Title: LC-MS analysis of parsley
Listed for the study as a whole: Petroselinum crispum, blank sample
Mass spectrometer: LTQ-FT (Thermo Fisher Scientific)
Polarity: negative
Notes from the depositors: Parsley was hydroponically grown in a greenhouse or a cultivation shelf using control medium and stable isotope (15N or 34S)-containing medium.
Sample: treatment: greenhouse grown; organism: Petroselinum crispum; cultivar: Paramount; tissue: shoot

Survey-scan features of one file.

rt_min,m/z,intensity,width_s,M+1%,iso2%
18.77,632.2028,4.6e3,130,-,-
18.77,310.1139,4.4e3,111,-,-
18.77,731.1276,4.1e3,74,-,-
18.77,362.9661,2.5e3,111,-,-
18.77,226.0648,2.0e3,185,-,-
19.08,182.0752,1.5e3,505,-,-
19.39,601.0908,2.3e3,93,-,-
20.32,339.0938,1.4e3,150,-,-
21.24,742.0673,3.6e3,188,-,-
21.88,359.0975,2.3e3,151,-,-
21.88,283.0611,1.1e3,208,-,-
22.82,308.0984,4.3e3,57,-,-
22.82,411.0768,1.9e3,113,-,-
24.08,193.0355,1.2e3,208,-,-
24.71,223.0281,3.9e3,222,-,-
24.71,175.0249,3.8e3,112,-,-
25.02,323.0985,2.4e3,132,-,-
25.02,355.1267,1.0e3,112,-,-
25.64,321.0825,4.1e3,148,-,-
25.64,462.0834,3.0e3,166,-,-
25.64,263.0772,1.7e3,204,-,-
25.64,425.1203,1.4e3,169,-,-
25.95,395.1190,4.6e3,130,-,-
26.26,367.1250,4.1e3,221,-,-
26.26,272.0878,2.2e3,129,-,-
26.56,205.0354,3.9e3,92,-,-
27.18,379.0671,3.8e3,110,-,-
27.18,237.0802,3.4e3,184,-,-
27.48,283.0850,1.4e3,222,-,-
27.79,270.0488,2.8e3,464,-,-
28.40,485.1881,2.9e3,184,-,-
28.40,393.1389,2.7e3,202,-,-
29.02,299.0556,2.3e3,313,-,-
59.02,179.0562,3.6e3,298,-,-
60.57,1167.2394,4.7e3,374,-,-
60.57,680.1517,2.9e3,539,-,-
60.88,283.0611,2.2e3,673,-,-
61.22,280.9833,2.1e3,354,-,-
61.53,513.2694,2.3e3,170,-,-
61.53,1300.2681,2.3e3,113,-,-
61.53,230.9861,2.3e3,76,-,-
61.83,261.1524,2.8e3,188,-,-
61.83,636.1635,2.2e3,409,-,-
62.45,192.0596,1.8e3,148,-,-
62.76,1299.2814,3.5e3,149,-,-
63.07,613.2293,2.5e3,167,-,-
63.68,227.0777,2.2e3,851,-,-
63.99,293.0879,2.8e3,616,-,-
63.99,1168.2397,2.4e3,205,-,-
64.62,275.1684,2.9e3,261,-,-
64.62,593.1463,2.2e3,168,-,-
64.62,681.1603,1.7e3,74,-,-
65.24,433.1712,2.2e3,823,-,-
65.55,289.1843,2.2e3,298,-,-
65.55,680.9579,2.1e3,242,-,-
65.55,899.2461,1.3e3,130,-,-
65.86,613.3225,3.1e3,74,-,-
65.86,346.1593,1.7e3,448,-,-
65.86,269.0887,1.1e3,130,-,-
66.17,383.1189,3.0e3,616,-,-
66.48,325.1799,1.6e3,149,-,-
66.79,442.0286,2.7e3,261,-,-
67.10,391.1607,4.2e3,741,-,-
67.10,744.9568,1.7e3,224,-,-
67.72,680.1606,2.2e3,336,-,-
69.28,490.1305,1.7e3,299,-,-
69.60,688.3633,3.2e3,112,-,-
69.60,1167.2544,1.8e3,168,-,-
69.60,357.2463,1.4e3,94,-,-
69.60,360.9687,1.1e3,112,-,-
69.91,289.1844,2.9e3,206,-,-
69.91,447.2246,2.1e3,150,-,-
69.91,342.1118,1.0e3,93,-,-
70.22,593.1540,1.8e3,188,-,-
70.22,419.1894,1.3e3,75,-,-
70.53,271.1737,1.0e3,131,-,-
70.84,719.4841,1.0e3,150,-,-
71.15,544.9608,1.4e3,112,-,-
71.47,317.2153,2.2e3,430,-,-
71.47,730.9506,1.6e3,150,-,-
71.78,255.2331,3.0e3,253,-,-
71.78,431.0986,1.5e3,430,-,-
71.78,192.0595,1.2e3,206,-,-
72.09,330.9800,3.2e3,504,-,-
72.09,297.1534,3.0e3,74,-,-
72.09,784.4438,2.7e3,355,-,-
72.09,339.1997,2.2e3,112,-,-
72.09,357.2489,1.5e3,150,-,-
72.09,594.9626,1.5e3,243,-,-
73.03,403.1972,1.6e3,150,-,-
73.34,303.1998,4.0e3,328,-,-
73.87,473.1081,3.8e3,720,-,-
74.75,430.9735,4.0e3,483,-,-
75.68,383.1184,2.8e3,465,-,-
75.68,780.9393,2.1e3,164,-,-
75.68,636.1576,1.6e3,205,-,-
75.99,473.2821,1.9e3,112,-,-
76.29,387.1659,3.4e3,1577,-,-
76.29,721.5074,1.5e3,223,-,-
76.61,337.2044,2.6e3,186,-,-
76.91,161.0455,1.4e3,93,-,-
77.23,403.2510,1.5e3,187,-,-
77.54,822.5276,3.0e3,242,-,-
77.54,745.4952,1.9e3,243,-,-
77.54,283.0602,1.6e3,130,-,-
77.54,227.0776,1.4e3,261,-,-
78.16,317.2150,4.1e3,279,-,-
78.16,387.1146,2.0e3,94,-,-
78.16,334.8712,2.0e3,131,-,-
78.16,281.0692,1.5e3,112,-,-
78.47,356.4776,2.5e3,131,-,-
78.79,285.2077,4.5e3,131,-,-
78.79,719.4883,2.4e3,205,-,-
78.79,283.0626,1.8e3,205,-,-
79.10,594.9630,1.8e3,409,-,-
79.41,771.3951,2.4e3,298,-,-
79.72,709.3808,3.8e3,186,-,-
79.72,360.9725,1.9e3,222,-,-
79.72,346.1601,1.5e3,186,-,-
80.02,651.1489,2.9e3,391,-,-
80.02,694.9574,2.9e3,297,-,-
80.02,719.4804,2.8e3,130,-,-
80.02,433.1718,2.0e3,483,-,-
80.33,523.2361,3.3e3,74,-,-
80.33,747.5162,2.0e3,186,-,-
80.33,342.9799,1.6e3,129,-,-
80.64,736.7094,3.8e3,242,-,-
80.64,794.9416,2.3e3,74,-,-
80.95,844.9447,1.9e3,204,-,-
80.95,387.2027,1.2e3,130,-,-
81.26,695.4090,4.9e3,130,-,-
81.26,307.0825,1.1e3,148,-,-
81.57,711.4918,2.7e3,298,-,-
81.88,722.4584,3.9e3,111,-,-
82.19,744.9514,4.4e3,941,-,-
82.49,311.2223,4.8e3,92,-,-
82.49,331.2300,4.6e3,128,-,-
82.49,357.2452,4.5e3,129,-,-
82.49,375.2934,4.0e3,298,-,-
82.49,359.2617,3.9e3,167,-,-
82.49,255.1968,2.7e3,240,-,-
82.49,453.2699,2.5e3,148,-,-
82.49,225.0620,2.3e3,74,-,-
82.49,259.1183,2.3e3,184,-,-
82.49,403.2011,1.8e3,111,-,-
82.80,558.3017,3.0e3,221,-,-
83.11,894.9489,2.7e3,463,-,-
83.11,615.1637,2.3e3,110,-,-
83.11,433.2028,2.0e3,110,-,-
83.41,312.1721,2.4e3,314,-,-
84.02,804.4943,2.9e3,147,-,-
84.64,357.2464,2.9e3,357,-,-
84.64,911.4579,2.5e3,112,-,-
84.64,433.1714,1.9e3,151,-,-
84.64,751.3892,1.8e3,150,-,-
84.64,252.0751,1.6e3,263,-,-
84.95,280.9821,1.6e3,243,-,-
84.95,346.1599,1.2e3,169,-,-
85.27,804.5066,2.3e3,113,-,-
85.58,283.0620,1.2e3,94,-,-
85.58,474.2112,1.0e3,113,-,-
85.91,281.2489,4.3e3,132,-,-
85.91,489.2765,1.2e3,132,-,-
85.91,565.1435,1.2e3,169,-,-
86.22,784.4475,3.3e3,263,-,-
86.53,975.5112,4.5e3,75,-,-
86.53,712.4945,1.4e3,207,-,-
86.84,736.7072,2.6e3,132,-,-
87.15,709.3763,2.1e3,93,-,-
87.46,342.1123,1.2e3,112,-,-
87.46,327.1468,1.1e3,225,-,-
87.77,720.4957,1.3e3,281,-,-
87.77,255.1964,9.7e2,168,-,-
88.08,694.9570,4.8e3,338,-,-
88.08,383.2803,3.6e3,150,-,-
89.03,767.4215,2.2e3,75,-,-
89.03,477.3306,1.5e3,169,-,-
89.03,273.1339,1.2e3,131,-,-
89.03,269.2126,7.5e2,169,-,-
89.65,775.4061,2.0e3,75,-,-
89.65,383.1216,1.3e3,188,-,-
89.97,800.5371,2.6e3,131,-,-
89.97,486.2843,1.9e3,169,-,-
89.97,441.3221,1.8e3,169,-,-
89.97,746.5025,9.2e2,169,-,-
89.97,293.0889,8.6e2,94,-,-
90.28,636.1690,1.3e3,150,-,-
90.28,399.2759,9.9e2,169,-,-
90.28,341.1984,8.5e2,131,-,-
90.59,255.2332,3.7e3,75,-,-
90.59,737.4139,2.3e3,150,-,-
90.59,855.4890,1.9e3,244,-,-
90.90,381.2299,2.5e3,150,-,-
91.21,879.4724,3.2e3,150,-,-
91.21,339.2364,9.6e2,207,-,-
91.53,810.4441,3.6e3,94,-,-
91.53,644.9557,1.4e3,225,-,-
91.84,340.2057,1.3e3,150,-,-
91.84,383.1363,1.2e3,169,-,-
92.15,359.2619,2.3e3,337,-,-
92.15,468.2364,9.2e2,207,-,-
92.46,747.5089,3.2e3,169,-,-
92.46,826.9431,9.3e2,113,-,-
92.78,747.5143,3.0e3,581,-,-
92.78,712.5029,2.3e3,226,-,-
92.78,593.1530,1.7e3,169,-,-
92.78,722.4952,1.6e3,300,-,-
92.78,497.3402,1.2e3,132,-,-
93.10,823.5232,4.0e3,94,-,-
93.10,355.2855,1.8e3,411,-,-
93.41,630.3760,3.4e3,113,-,-
93.41,976.9486,9.6e2,132,-,-
94.04,787.4478,3.8e3,131,-,-
94.04,831.5072,3.2e3,357,-,-
94.04,636.1553,1.0e3,169,-,-
94.35,719.4862,3.8e3,1027,-,-
94.35,748.5292,1.6e3,168,-,-
94.66,1044.9263,3.1e3,525,-,-
94.66,980.9332,2.0e3,244,-,-
94.66,717.1365,1.9e3,224,-,-
94.66,615.4093,1.7e3,280,-,-
94.66,399.2757,1.0e3,131,-,-
94.66,467.3437,9.2e2,169,-,-
94.97,486.2839,1.5e3,149,-,-
95.28,429.2125,4.2e3,75,-,-
95.28,755.4254,4.0e3,112,-,-
95.28,293.1798,1.9e3,112,-,-
95.28,551.5042,1.8e3,112,-,-
95.28,427.3071,1.4e3,75,-,-
95.28,781.9495,1.1e3,168,-,-
95.59,367.2846,3.7e3,93,-,-
95.59,469.3555,1.6e3,112,-,-
95.59,387.1129,1.4e3,131,-,-
95.90,831.4943,2.3e3,186,-,-
95.90,781.9620,1.6e3,168,-,-
96.21,441.3230,1.4e3,242,-,-
96.21,464.2714,1.2e3,112,-,-
96.52,716.5982,1.4e3,186,-,-
96.52,387.2048,1.2e3,281,-,-
97.14,719.4934,3.0e3,186,-,-
97.14,721.5018,2.9e3,389,-,-
97.14,733.1029,2.0e3,242,-,-
97.14,468.2330,1.8e3,279,-,-
97.14,311.2232,1.4e3,281,-,-
97.14,389.2540,1.3e3,393,-,-
97.14,337.1327,1.3e3,204,-,-
97.46,397.3323,1.7e3,130,-,-
97.76,470.2113,1.8e3,149,-,-
98.38,280.2367,4.7e3,296,-,-
99.00,271.2282,4.3e3,148,-,-
99.00,930.9385,3.3e3,372,-,-
99.31,635.1624,4.4e3,353,-,-
99.31,451.3428,2.8e3,149,-,-
99.92,880.9487,4.1e3,74,-,-
100.24,740.4439,4.1e3,148,-,-
100.24,593.1441,4.1e3,149,-,-
100.55,281.0706,4.4e3,56,-,-
100.55,207.0518,2.7e3,74,-,-
100.85,705.4568,4.0e3,111,-,-
100.85,397.2950,2.7e3,184,-,-
100.85,597.4430,2.5e3,147,-,-
101.16,745.4996,4.4e3,295,-,-
101.16,329.1607,4.2e3,239,-,-
101.16,315.1813,3.5e3,292,-,-
101.16,299.1147,3.1e3,91,-,-
101.46,311.2230,3.6e3,111,-,-
101.46,373.1889,3.6e3,147,-,-
101.46,341.1964,3.2e3,146,-,-
101.77,565.5183,4.6e3,237,-,-
101.77,527.3891,4.4e3,239,-,-
101.77,581.4416,4.3e3,110,-,-
101.77,359.1707,4.1e3,109,-,-
101.77,327.2545,3.9e3,202,-,-
101.77,373.1857,3.7e3,183,-,-
101.77,439.3448,3.2e3,202,-,-
101.77,285.1715,2.7e3,147,-,-
102.07,526.4161,4.0e3,128,-,-
102.07,215.0931,2.7e3,147,-,-
102.37,427.3432,4.5e3,220,-,-
102.37,345.1591,4.2e3,164,-,-
102.37,575.3095,4.2e3,128,-,-
102.37,241.1077,4.0e3,128,-,-
102.37,299.2240,3.8e3,164,-,-
102.68,387.1671,3.6e3,237,-,-
102.68,331.1789,2.8e3,164,-,-
102.98,299.1121,3.7e3,128,-,-
102.98,441.2808,3.4e3,256,-,-
103.29,495.3430,4.2e3,110,-,-
103.29,407.1891,3.9e3,274,-,-
103.59,259.1186,4.5e3,293,-,-
103.90,245.1034,4.4e3,312,-,-
103.90,273.1347,4.0e3,293,-,-
103.90,993.8267,3.5e3,110,-,-
103.90,461.2953,3.0e3,110,-,-
104.20,387.2036,2.8e3,73,-,-
104.51,581.4408,4.2e3,91,-,-
106.01,356.4899,8.3e2,11,-,-
106.31,356.4736,8.6e2,25,-,-
